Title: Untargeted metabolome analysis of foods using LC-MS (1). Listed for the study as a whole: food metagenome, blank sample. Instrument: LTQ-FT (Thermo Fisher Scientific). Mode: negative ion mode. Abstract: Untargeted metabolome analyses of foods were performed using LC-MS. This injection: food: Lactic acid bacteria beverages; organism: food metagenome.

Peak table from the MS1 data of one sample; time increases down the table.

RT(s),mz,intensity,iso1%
2211,1120.558,5.0e3,111
2214,894.505,2.0e4,37
2214,788.442,1.9e4,48
2214,718.874,9.3e3,79
2214,834.448,8.0e3,37
2214,1042.640,5.4e3,51
2216,731.328,2.8e4,61
2216,747.389,1.6e4,34
2216,1334.713,9.1e3,78
2216,920.449,4.4e3,45
2218,939.443,8.3e3,-
2218,695.373,7.3e3,36
2218,1096.553,4.3e3,62
2221,1140.519,4.9e3,65
2221,828.369,4.8e3,70
2221,903.479,3.5e3,-
2224,612.294,8.4e3,51
2224,1225.597,7.8e3,63
2224,700.323,6.2e3,87
2224,808.425,4.7e3,66
2226,1221.592,8.3e3,67
2231,1300.654,2.5e4,69
2231,341.109,9.5e3,-
2231,1105.602,8.3e3,44
2231,854.390,5.5e3,75
2231,1182.054,5.1e3,100
2234,938.397,2.3e4,83
2234,908.345,9.6e3,32
2234,876.407,4.2e3,46
2234,552.425,4.1e3,-
2234,747.343,3.7e3,84
2234,394.591,3.5e3,-
2237,792.360,1.5e4,74
2237,613.799,6.5e3,-
2237,1153.484,3.8e3,45
2239,1315.661,6.0e3,72
2239,922.504,3.9e3,48
2242,1323.476,9.6e3,58
2242,824.442,5.1e3,-
2242,670.397,4.8e3,24
2242,789.187,4.6e3,-
2244,1301.611,2.0e4,58
2244,650.301,1.4e4,74
2244,789.336,7.9e3,72
2244,1291.542,4.1e3,-
2244,915.948,3.8e3,40
2246,764.431,1.3e4,48
2246,690.515,7.2e3,-
2246,613.790,7.0e3,-
2246,1307.507,4.9e3,58
2246,661.236,3.5e3,-
2248,815.865,1.8e4,82
2248,690.538,7.2e3,-
2248,552.434,4.2e3,-
2251,179.056,1.2e4,11
2251,1212.607,1.0e4,52
2251,1124.501,4.3e3,-
2253,619.297,1.5e4,62
2253,1178.467,6.9e3,64
2253,1239.604,6.4e3,65
2253,1162.498,5.8e3,25
2253,595.273,4.2e3,-
2253,1181.554,3.9e3,158
2253,394.582,3.6e3,-
2258,834.920,6.3e3,74
2258,998.944,5.0e3,65
2258,965.460,4.0e3,58
2261,1214.552,2.2e4,56
2261,225.062,1.6e4,10
2261,1019.413,5.8e3,52
2261,838.324,4.6e3,81
2263,1100.526,6.1e3,99
2263,613.828,5.5e3,-
2263,789.202,4.1e3,-
2263,552.447,3.7e3,-
2265,1138.600,2.8e4,60
2265,1050.408,5.7e3,44
2268,608.341,1.3e4,31
2268,569.276,1.1e4,-
2268,690.526,6.8e3,-
2270,785.404,2.1e4,32
2270,1326.690,8.1e3,35
2270,613.809,6.7e3,-
2270,789.177,5.4e3,-
2270,1055.018,5.2e3,114
2270,552.436,3.7e3,-
2272,650.388,9.3e3,27
2272,1323.619,7.1e3,60
2272,639.323,5.7e3,50
2272,1361.627,5.2e3,88
2272,1030.485,4.5e3,39
2272,624.318,4.5e3,75
2272,985.434,3.5e3,77
2274,1377.599,1.5e4,63
2274,1019.498,1.3e4,113
2274,751.368,1.1e4,81
2274,1270.544,1.0e4,68
2274,634.768,8.6e3,51
2274,690.514,8.6e3,-
2274,613.789,7.8e3,-
